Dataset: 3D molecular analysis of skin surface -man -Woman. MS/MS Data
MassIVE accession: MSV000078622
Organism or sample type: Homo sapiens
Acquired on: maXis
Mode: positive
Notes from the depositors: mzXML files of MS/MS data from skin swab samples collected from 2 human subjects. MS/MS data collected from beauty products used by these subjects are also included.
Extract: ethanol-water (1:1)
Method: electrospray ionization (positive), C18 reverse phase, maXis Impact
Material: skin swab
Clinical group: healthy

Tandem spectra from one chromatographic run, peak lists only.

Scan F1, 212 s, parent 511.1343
Mass,RelativeIntensity
114.132,0.19
144.074,0.24
155.095,0.21
181.054,0.19
198.025,0.19
210.122,0.32
245.149,0.20
254.144,0.37
263.181,0.21
306.042,0.19
309.197,0.22
342.197,0.22
434.212,0.19
450.108,0.20
450.767,0.22
461.776,0.21
491.250,0.22
493.272,0.23
502.806,0.20
505.286,1.00
505.788,0.19
509.237,0.19

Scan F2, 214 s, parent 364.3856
Mass,RelativeIntensity
108.049,0.74
142.016,0.53
146.066,0.79
189.045,1.00
205.088,0.62
207.119,0.85
218.100,0.62
221.133,0.64
252.127,0.53
253.890,0.56
266.085,0.69
287.138,0.53
300.080,0.66
317.127,0.89
319.250,0.63
325.940,0.55
345.193,0.67
347.177,0.56
348.915,0.70
350.683,0.67
357.185,0.69

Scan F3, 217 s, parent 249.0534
Mass,RelativeIntensity
111.117,0.48
143.984,0.08
151.075,0.60
176.061,1.00
183.988,0.62
191.105,0.45
191.987,0.63
202.103,0.73
243.733,0.30

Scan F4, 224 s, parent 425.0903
Mass,RelativeIntensity
102.069,0.49
142.094,0.46
146.093,0.80
155.102,0.65
177.116,0.88
199.125,0.78
221.137,1.00
232.128,0.47
243.152,0.51
287.177,0.43
298.184,0.42
304.098,0.41
309.202,0.42
316.861,0.51
331.210,0.43
339.203,0.42
339.716,0.41
353.223,0.47
365.138,0.45
394.202,0.45
422.258,0.75
423.227,0.70

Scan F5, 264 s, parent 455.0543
Mass,RelativeIntensity
102.069,0.30
115.076,0.35
124.083,0.67
133.088,1.00
146.096,0.55
155.100,0.39
168.104,0.56
175.097,0.66
177.113,0.56
189.105,0.32
221.143,0.38
226.026,0.37
232.128,0.32
278.304,0.31
283.018,0.31
327.202,0.35
365.104,0.31
366.985,0.42
377.937,0.35
452.679,0.45
453.238,0.31
453.390,0.35

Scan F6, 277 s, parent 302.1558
Mass,RelativeIntensity
93.061,0.21
96.098,0.18
106.068,0.18
111.119,0.20
120.080,0.19
153.067,0.20
163.966,0.32
181.116,0.18
188.219,0.19
202.890,0.26
211.077,0.17
223.196,0.17
224.249,0.17
227.095,0.20
229.076,0.19
236.235,0.21
247.003,0.20
259.020,0.21
266.249,1.00
268.085,0.23
278.068,0.22
284.258,0.17

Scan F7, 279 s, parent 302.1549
Mass,RelativeIntensity
109.110,0.22
113.078,0.22
138.827,0.22
153.096,0.18
163.111,0.22
182.041,0.30
183.177,0.27
188.086,0.24
201.001,0.21
205.033,0.22
211.063,0.18
218.950,0.20
219.088,0.30
227.047,0.16
236.242,0.23
246.221,0.20
248.233,0.18
249.221,0.23
266.247,1.00
267.253,0.46
270.066,0.26
284.255,0.22

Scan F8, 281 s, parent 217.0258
Mass,RelativeIntensity
144.067,0.47
166.116,0.40
166.211,0.23
215.034,0.47
215.089,1.00

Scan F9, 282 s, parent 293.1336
Mass,RelativeIntensity
102.011,0.43
115.055,0.36
121.021,0.50
131.050,0.14
142.122,0.30
152.076,0.26
160.020,0.24
160.133,1.00
161.142,0.32
164.060,0.33
168.949,0.30
211.079,0.44
212.079,0.41
223.053,0.49
241.197,0.41
250.984,0.31
260.210,0.39
273.215,0.31
277.149,0.36
277.192,0.27

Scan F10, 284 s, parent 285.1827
Mass,RelativeIntensity
108.923,0.16
111.081,0.16
116.107,0.16
124.085,0.16
146.104,0.12
149.095,0.15
152.091,0.12
167.141,0.12
177.164,0.15
183.858,0.08
195.106,0.19
213.807,0.20
217.069,0.07
230.282,0.21
240.232,1.00
241.240,0.15
247.256,0.18
249.077,0.16
265.157,0.11
266.250,0.13
279.220,0.12
283.158,0.12

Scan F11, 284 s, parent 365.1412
Mass,RelativeIntensity
126.055,0.79
183.178,0.63
191.078,0.77
228.167,0.40
261.109,0.63
262.213,0.67
271.189,0.60
276.112,0.10
286.934,0.71
290.929,0.75
291.160,0.85
307.264,0.79
308.284,0.73
308.983,0.92
333.136,0.44
342.119,1.00
360.838,0.23
362.299,0.65
363.174,0.25
363.216,0.96
363.245,0.94

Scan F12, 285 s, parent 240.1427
Mass,RelativeIntensity
201.083,0.60
203.012,0.78
203.125,0.70
218.097,0.82
229.127,1.00

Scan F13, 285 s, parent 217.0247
Mass,RelativeIntensity
85.976,0.08
151.936,0.62
158.967,0.71
177.020,1.00
182.052,0.69
198.905,0.57
215.083,0.44

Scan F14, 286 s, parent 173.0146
Mass,RelativeIntensity
125.101,0.24
128.987,0.95
130.013,0.29
130.970,0.20
131.974,0.60
132.007,1.00
143.995,0.71
160.111,0.71
171.075,0.67
171.140,0.45

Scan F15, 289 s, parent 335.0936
Mass,RelativeIntensity
132.996,0.72
142.025,0.87
187.091,0.72
193.091,0.70
217.161,1.00
218.765,0.56
223.056,0.84
227.108,0.85
235.124,0.57
238.247,0.44
243.177,0.41
246.162,0.90
248.243,0.57
255.990,0.92
275.968,0.59
290.244,0.72
291.167,0.84
309.008,0.36
317.148,0.77
333.198,0.51
333.245,0.41
335.093,0.44

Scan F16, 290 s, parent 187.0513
Mass,RelativeIntensity
77.012,0.13
100.932,0.97
127.092,0.85
137.962,0.90
145.934,0.90
147.984,0.79
157.983,0.95
167.051,0.54
177.092,1.00

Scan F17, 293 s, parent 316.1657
Mass,RelativeIntensity
135.002,0.20
144.060,0.20
149.103,0.30
158.118,0.19
159.021,0.25
180.950,0.24
195.171,0.21
197.192,0.30
214.215,0.20
236.077,0.24
245.249,0.22
247.072,0.22
250.226,0.24
250.252,0.36
251.291,0.26
262.250,0.20
263.204,0.22
275.919,0.21
280.264,1.00
281.265,0.67
298.273,0.26
299.157,0.23

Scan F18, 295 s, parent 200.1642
Mass,RelativeIntensity
116.975,0.94
117.937,0.71
137.031,0.12
141.126,0.83
142.978,0.62
156.962,0.33
158.968,0.67
169.100,0.90
170.113,0.92
174.970,0.71
181.988,1.00
182.961,0.19
184.866,0.60

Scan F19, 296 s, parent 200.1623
Mass,RelativeIntensity
93.993,1.00
141.933,0.68
158.011,0.63
159.965,0.72
169.066,0.45
169.095,0.18
174.972,0.75
185.085,0.52

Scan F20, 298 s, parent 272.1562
Mass,RelativeIntensity
107.089,0.13
125.134,0.07
129.925,0.06
140.106,0.07
152.952,0.07
167.845,0.08
183.176,0.10
184.174,0.10
191.144,0.06
198.827,0.05
204.962,0.10
213.127,0.10
224.242,0.08
236.240,0.06
237.219,0.12
246.972,0.10
254.204,0.10
254.247,1.00
254.935,0.05
255.252,0.39
256.245,0.09
257.247,0.06

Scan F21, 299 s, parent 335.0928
Mass,RelativeIntensity
191.117,0.54
229.797,0.36
236.904,0.49
243.886,0.40
249.150,0.45
264.064,0.38
267.307,0.28
270.280,0.16
274.134,0.65
275.113,0.33
279.231,0.32
300.881,0.34
320.026,0.39
333.171,0.40
333.203,1.00
333.395,0.14

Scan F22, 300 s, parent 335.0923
Mass,RelativeIntensity
98.912,0.52
113.100,0.42
125.097,0.41
160.074,0.06
180.042,0.48
181.015,0.52
181.036,0.48
209.227,0.25
223.108,0.07
244.987,0.42
250.075,0.39
253.178,0.38
262.998,0.62
264.974,0.66
273.173,0.33
283.086,0.33
292.786,0.51
317.220,0.38
319.190,0.53
333.161,1.00
333.204,0.71
333.293,0.12

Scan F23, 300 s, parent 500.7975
Mass,RelativeIntensity
133.086,0.67
139.110,0.74
146.110,0.55
193.106,1.00
226.949,0.78
230.927,0.76
258.269,0.62
300.187,0.71
323.217,0.59
327.142,0.74
336.232,0.79
351.172,0.57
355.188,0.59
403.239,0.59
412.014,0.83
438.141,0.64
439.283,0.66
442.007,0.90
442.095,0.88
465.789,0.86
480.366,0.90
485.224,0.64

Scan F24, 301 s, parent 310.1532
Mass,RelativeIntensity
123.040,0.70
132.043,0.62
146.861,0.62
160.056,0.65
162.097,0.67
217.032,0.35
217.179,0.78
221.038,0.47
237.119,0.50
245.196,0.72
249.125,0.80
252.128,0.65
259.191,0.67
272.884,0.63
290.981,1.00
291.015,0.25
308.205,0.78

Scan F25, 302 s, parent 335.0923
Mass,RelativeIntensity
124.892,0.71
138.945,0.45
149.098,0.09
150.931,0.39
155.108,0.57
177.093,0.63
198.982,0.57
230.138,0.53
248.915,0.53
253.266,0.54
303.312,0.54
315.055,0.53
316.292,0.82
317.280,0.39
318.675,0.75
333.166,1.00
333.206,0.17
333.239,0.16

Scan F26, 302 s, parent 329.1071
Mass,RelativeIntensity
117.073,0.52
134.022,0.53
135.007,0.51
174.991,0.58
175.025,0.46
216.909,0.40
217.135,0.36
218.754,0.48
219.092,0.48
232.077,0.35
254.141,0.42
262.924,0.53
273.183,0.57
285.273,0.40
288.951,0.29
291.232,0.67
292.191,0.48
294.208,0.32
295.103,0.57
311.220,1.00
313.224,0.46
327.210,0.39

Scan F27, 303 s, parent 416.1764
Mass,RelativeIntensity
83.941,0.47
155.113,0.58
204.015,0.46
245.143,0.39
251.790,0.37
265.071,0.42
279.099,0.39
295.986,0.52
305.976,0.51
308.194,0.47
351.127,0.45
360.149,0.45
361.048,0.40
361.158,0.41
371.233,0.43
375.135,0.46
377.192,0.37
392.128,0.72
399.237,0.40
400.753,0.42
413.265,1.00
414.277,0.44

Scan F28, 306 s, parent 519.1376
Mass,RelativeIntensity
111.073,0.77
164.102,0.87
167.031,0.95
265.191,0.75
268.184,0.73
284.135,0.84
307.221,0.75
320.906,0.91
336.907,0.66
359.183,0.87
369.032,0.77
375.217,0.73
379.953,0.66
393.047,0.75
395.980,0.84
462.916,0.77
475.151,0.89
500.986,0.70
506.511,0.89
516.149,1.00
516.276,0.70
517.305,0.68

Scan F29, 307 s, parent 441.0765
Mass,RelativeIntensity
166.020,0.75
167.083,1.00
193.056,0.75
245.901,0.65
255.994,0.92
259.996,0.67
293.206,0.53
295.185,0.94
350.855,0.82
354.229,0.82
360.148,0.67
365.170,0.65
378.171,0.65
384.014,0.88
399.166,0.61
400.168,0.67
403.200,0.57
405.837,0.88
425.250,0.67
438.200,0.59
439.208,0.67
439.238,0.86

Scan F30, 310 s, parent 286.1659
Mass,RelativeIntensity
97.117,0.13
109.100,0.11
111.086,0.12
115.111,0.10
128.083,0.11
129.090,0.11
135.005,0.14
158.981,0.11
161.123,0.14
175.023,0.11
187.964,0.11
189.955,0.11
193.997,0.11
201.259,0.15
210.987,0.15
212.083,0.11
233.264,0.10
239.228,0.11
247.126,0.11
268.264,1.00
269.267,0.16
270.274,0.15

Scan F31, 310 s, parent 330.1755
Mass,RelativeIntensity
116.961,0.27
137.129,0.22
151.154,0.23
171.078,0.25
185.007,0.27
211.137,0.20
228.231,0.19
243.045,0.27
249.251,0.23
262.060,0.20
262.115,0.19
262.249,0.34
264.272,0.25
265.269,0.18
286.185,0.21
287.044,0.16
294.280,1.00
295.107,0.17
295.283,0.16
312.282,0.39
313.299,0.19
328.324,0.19

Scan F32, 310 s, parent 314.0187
Mass,RelativeIntensity
98.134,0.50
98.989,1.00
145.164,0.23
153.048,0.31
159.116,0.58
170.810,0.90
195.113,0.98
208.112,0.60
222.084,0.60
225.020,0.47
227.058,0.63
241.190,0.77
243.747,0.81
245.003,0.52
252.040,0.53
255.062,0.71
259.163,0.69
265.126,0.68
289.930,0.50
294.282,0.53
297.239,0.53
303.084,0.69

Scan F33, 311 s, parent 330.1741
Mass,RelativeIntensity
117.914,0.28
164.090,0.20
179.029,0.27
179.082,0.30
194.175,0.24
194.802,0.22
209.158,0.26
212.063,0.20
212.217,0.21
223.087,0.19
235.910,0.20
251.231,0.21
260.240,0.20
262.250,0.23
264.266,0.24
271.164,0.23
276.052,0.20
293.216,0.20
294.277,1.00
295.282,0.43
309.947,0.21
312.288,0.22

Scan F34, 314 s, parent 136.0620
Mass,RelativeIntensity
121.088,0.42
122.086,0.57
134.078,1.00
134.117,0.84

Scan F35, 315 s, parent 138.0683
Mass,RelativeIntensity
120.080,0.32
121.042,0.30
121.974,0.33
131.003,0.28
134.098,0.33
136.110,1.00

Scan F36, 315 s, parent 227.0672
Mass,RelativeIntensity
100.933,0.35
127.074,0.21
128.968,0.60
131.089,0.96
141.091,0.75
155.964,0.58
158.971,0.49
159.948,0.72
163.112,0.96
164.148,0.68
169.057,0.56
184.951,0.74
184.989,0.77
186.951,0.81
188.021,0.67
202.085,0.70
211.123,0.61
225.107,1.00
225.182,0.65

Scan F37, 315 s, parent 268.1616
Mass,RelativeIntensity
109.107,0.89
125.019,0.46
158.026,0.51
162.866,0.81
164.820,0.68
177.008,1.00
177.167,0.96
180.109,0.51
223.084,0.53
225.911,0.72
229.077,0.77
229.216,0.75
237.128,0.67
238.255,0.35
266.021,0.25
268.161,0.67

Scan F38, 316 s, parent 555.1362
Mass,RelativeIntensity
139.002,0.65
142.890,0.61
143.884,0.53
146.096,0.89
178.122,0.83
221.139,0.91
221.159,0.53
306.137,0.59
319.909,0.71
352.931,0.79
359.031,0.65
371.215,0.55
405.256,0.51
414.227,0.51
434.870,0.76
447.981,0.62
456.109,0.70
492.215,0.80
511.009,0.64
535.317,0.74
537.442,0.77
546.019,1.00

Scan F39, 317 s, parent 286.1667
Mass,RelativeIntensity
77.109,0.19
141.129,0.15
164.151,0.23
172.095,0.18
177.056,0.18
197.192,0.20
217.083,0.18
221.186,0.15
225.235,0.17
229.219,0.19
235.266,0.23
238.251,0.16
244.994,0.15
245.022,0.21
248.244,0.15
251.197,0.23
253.267,0.20
268.263,1.00
268.298,0.27
269.269,0.21
272.004,0.16
276.982,0.17

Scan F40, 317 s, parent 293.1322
Mass,RelativeIntensity
100.987,0.32
121.910,0.28
123.117,0.41
143.994,0.31
146.903,0.25
158.983,0.45
160.135,1.00
160.157,0.13
174.984,0.32
177.088,0.31
194.000,0.29
195.174,0.41
221.118,0.53
234.768,0.45
273.216,0.32
275.164,0.29

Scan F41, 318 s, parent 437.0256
Mass,RelativeIntensity
119.088,0.57
159.948,0.52
165.009,0.58
169.080,0.41
198.957,0.41
253.213,0.38
262.067,0.53
265.020,0.39
295.151,0.67
301.158,0.59
313.049,0.49
322.974,0.44
327.215,0.47
351.221,0.72
354.376,0.52
357.326,0.48
363.275,0.46
367.032,0.47
383.757,0.57
395.921,0.48
417.221,0.48
435.267,1.00

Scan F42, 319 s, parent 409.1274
Mass,RelativeIntensity
135.130,0.98
195.252,0.53
205.973,0.92
231.233,0.79
232.172,0.62
238.150,0.60
263.141,1.00
265.007,0.68
292.886,0.87
323.228,0.21
329.126,0.72
351.288,0.87
363.211,0.62
367.944,0.72
373.284,0.60
374.069,0.43
381.122,0.30
391.239,0.57
391.282,0.66
399.687,0.77
407.198,0.79
407.382,0.68

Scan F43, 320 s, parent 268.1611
Mass,RelativeIntensity
102.088,0.06
109.109,0.57
120.089,0.36
121.024,0.41
160.044,0.51
169.049,0.58
204.101,0.57
205.961,0.17
207.971,0.49
211.206,0.38
227.084,0.65
235.205,0.41
236.084,1.00
245.116,0.41
247.067,0.27

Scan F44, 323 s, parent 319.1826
Mass,RelativeIntensity
148.902,0.56
153.975,0.32
160.934,0.42
167.039,0.46
194.897,0.51
223.066,0.38
236.115,0.50
238.958,0.35
245.072,0.35
249.217,0.57
257.139,0.54
258.907,0.41
264.236,0.36
281.238,0.42
282.278,0.50
300.305,0.36
300.971,0.48
306.667,0.50
312.686,0.34
317.175,0.37
317.211,0.48
317.322,1.00

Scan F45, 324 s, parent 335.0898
Mass,RelativeIntensity
165.820,0.30
172.077,0.93
176.073,0.84
182.798,0.58
211.076,0.51
235.089,0.75
260.954,0.91
275.200,0.63
287.112,1.00
288.070,0.91
304.948,0.49
333.196,0.79
333.320,0.65

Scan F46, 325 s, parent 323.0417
Mass,RelativeIntensity
86.113,0.49
105.069,0.53
115.058,0.50
117.068,0.42
128.063,0.46
141.039,0.40
151.073,0.51
164.868,0.54
171.083,0.64
195.177,0.45
213.140,0.46
217.127,0.42
218.128,0.51
221.148,0.52
243.092,0.48
251.156,0.57
253.087,0.57
264.227,0.52
281.138,0.53
283.267,0.44
296.168,0.56
321.202,1.00

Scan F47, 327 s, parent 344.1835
Mass,RelativeIntensity
109.103,0.11
112.064,0.14
124.078,0.13
127.910,0.12
138.934,0.14
169.026,0.14
177.165,0.19
225.224,0.12
240.234,0.15
260.964,0.13
276.278,0.16
278.288,0.30
279.263,0.12
280.301,0.13
291.263,0.15
292.270,0.14
308.295,1.00
308.346,0.17
309.293,0.21
322.664,0.15
326.311,0.25
328.332,0.14

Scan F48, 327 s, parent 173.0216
Mass,RelativeIntensity
95.089,1.00
103.075,0.69
130.969,0.81
132.003,0.94
132.872,0.40
136.929,0.71
146.082,0.96
148.979,0.75
151.014,0.63
171.060,0.73
171.097,0.83

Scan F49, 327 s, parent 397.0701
Mass,RelativeIntensity
155.111,0.65
169.114,0.79
197.056,0.73
211.065,0.78
273.951,0.92
283.130,0.41
289.091,1.00
296.131,0.21
309.903,0.73
316.102,0.83
379.179,0.48
394.217,0.52
395.177,0.51
395.225,0.63
395.284,0.46

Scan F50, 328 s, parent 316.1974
Mass,RelativeIntensity
123.118,0.65
229.096,1.00
233.025,0.27
241.114,0.90
268.260,0.88
280.238,0.92
295.122,0.61
299.090,0.78
301.124,0.71

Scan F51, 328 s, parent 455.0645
Mass,RelativeIntensity
147.874,0.96
169.104,0.70
171.102,0.89
243.105,0.73
243.990,0.66
244.092,0.80
254.222,0.89
270.026,0.95
270.213,0.61
296.186,0.70
333.364,0.77
343.054,0.71
366.931,0.55
405.747,1.00
413.277,0.55
414.131,0.70
422.135,0.68
431.058,0.57
433.279,0.77
437.223,0.63
453.170,0.96
453.394,0.59

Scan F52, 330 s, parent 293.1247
Mass,RelativeIntensity
140.105,0.56
160.134,1.00
161.144,0.32
225.903,0.26
233.235,0.21
235.050,0.23
241.188,0.28
265.073,0.22
291.194,0.12
291.228,0.19

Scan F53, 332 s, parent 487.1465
Mass,RelativeIntensity
118.941,0.41
177.083,0.66
201.122,0.47
221.104,0.58
291.238,0.39
325.211,0.71
338.940,0.52
340.906,0.35
369.142,0.39
374.064,0.23
388.973,0.34
392.324,0.57
397.151,0.49
399.896,0.45
415.319,0.37
425.216,0.31
425.310,0.48
427.953,0.51
443.295,0.34
451.316,0.34
470.818,0.42
485.283,1.00

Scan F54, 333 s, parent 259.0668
Mass,RelativeIntensity
120.090,1.00
149.038,0.61
171.142,0.48
192.994,0.54
215.974,0.83
222.055,0.89
226.888,0.28
257.064,0.76
257.124,0.74
257.248,0.76

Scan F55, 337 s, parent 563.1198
Mass,RelativeIntensity
177.113,0.75
278.151,0.74
283.222,0.69
302.255,0.59
323.172,0.79
337.101,1.00
338.734,0.59
358.081,0.69
382.874,0.72
406.197,0.92
413.258,0.67
421.261,0.59
422.254,0.64
425.249,0.62
458.801,0.84
489.000,0.90
516.550,0.82
516.890,0.70
543.310,0.80
560.335,0.69
560.377,0.64
561.339,0.79

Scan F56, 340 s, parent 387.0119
Mass,RelativeIntensity
107.092,0.51
192.115,0.47
207.115,0.39
223.082,0.34
237.142,0.32
242.814,0.34
254.213,0.37
266.149,0.44
314.763,0.34
323.116,0.43
336.132,0.41
341.130,1.00
343.173,0.40
344.176,0.35
345.111,0.42
346.137,0.44
347.177,0.34
365.157,0.42
372.218,0.42
379.948,0.42
385.206,0.45
385.241,0.41

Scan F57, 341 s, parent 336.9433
Mass,RelativeIntensity
80.899,0.24
176.927,0.52
225.111,0.53
231.197,0.45
260.903,0.34
267.157,0.60
272.301,0.45
277.030,0.87
299.168,0.65
300.873,0.63
303.301,0.55
335.217,1.00
335.318,0.27

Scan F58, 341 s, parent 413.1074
Mass,RelativeIntensity
95.054,0.29
238.873,0.25
240.898,0.14
255.977,0.20
271.054,0.21
292.101,0.18
292.911,0.31
306.919,0.30
320.156,0.22
335.953,0.19
337.110,0.24
354.018,0.20
359.279,0.20
367.686,0.17
391.201,0.24
397.369,0.19
410.378,0.18
411.152,0.34
411.181,0.22
411.233,1.00
411.352,0.33

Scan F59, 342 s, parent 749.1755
Mass,RelativeIntensity
113.060,0.67
168.076,0.90
168.107,0.57
199.165,0.86
291.129,0.95
313.205,0.57
386.743,0.62
406.931,0.56
439.111,0.68
507.098,0.57
511.348,0.76
545.382,0.71
548.815,0.65
603.405,1.00
656.989,0.59
685.321,0.60
691.215,0.57
700.733,0.90
726.976,0.71
746.376,0.68
747.303,0.54
747.475,0.54

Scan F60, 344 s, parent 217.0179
Mass,RelativeIntensity
137.146,0.89
157.083,1.00
158.959,0.44
177.004,0.67
189.956,0.81

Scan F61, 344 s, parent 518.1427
Mass,RelativeIntensity
171.100,0.71
201.760,0.64
218.085,0.71
232.877,0.65
233.999,0.62
246.143,0.94
279.190,0.64
289.140,0.70
299.060,0.60
336.132,0.60
365.241,0.71
366.192,0.59
369.226,0.65
410.120,0.62
421.907,0.90
442.232,0.71
499.013,1.00
499.302,0.65
500.299,0.78
507.499,0.78
511.790,0.81
515.253,0.73

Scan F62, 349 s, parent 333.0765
Mass,RelativeIntensity
153.022,0.45
170.847,0.09
174.028,0.54
207.172,0.34
222.020,0.22
241.006,0.70
255.245,0.48
259.010,0.43
263.155,1.00
264.959,0.69
267.847,0.73
267.902,0.15
271.215,0.63
287.093,0.36
287.228,0.24
288.132,0.15
289.898,0.48
294.012,0.81
295.868,0.63
302.113,0.66
331.187,0.49

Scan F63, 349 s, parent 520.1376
Mass,RelativeIntensity
105.110,0.74
166.062,0.78
173.100,0.52
174.987,0.98
202.978,0.59
210.962,0.98
225.129,0.57
266.988,0.85
336.931,0.78
341.017,0.52
342.912,0.83
392.884,0.76
419.246,0.54
426.128,0.76
452.189,0.87
480.492,0.85
498.485,0.87
505.341,0.74
506.353,0.63
516.940,1.00
517.274,0.61
518.307,0.87
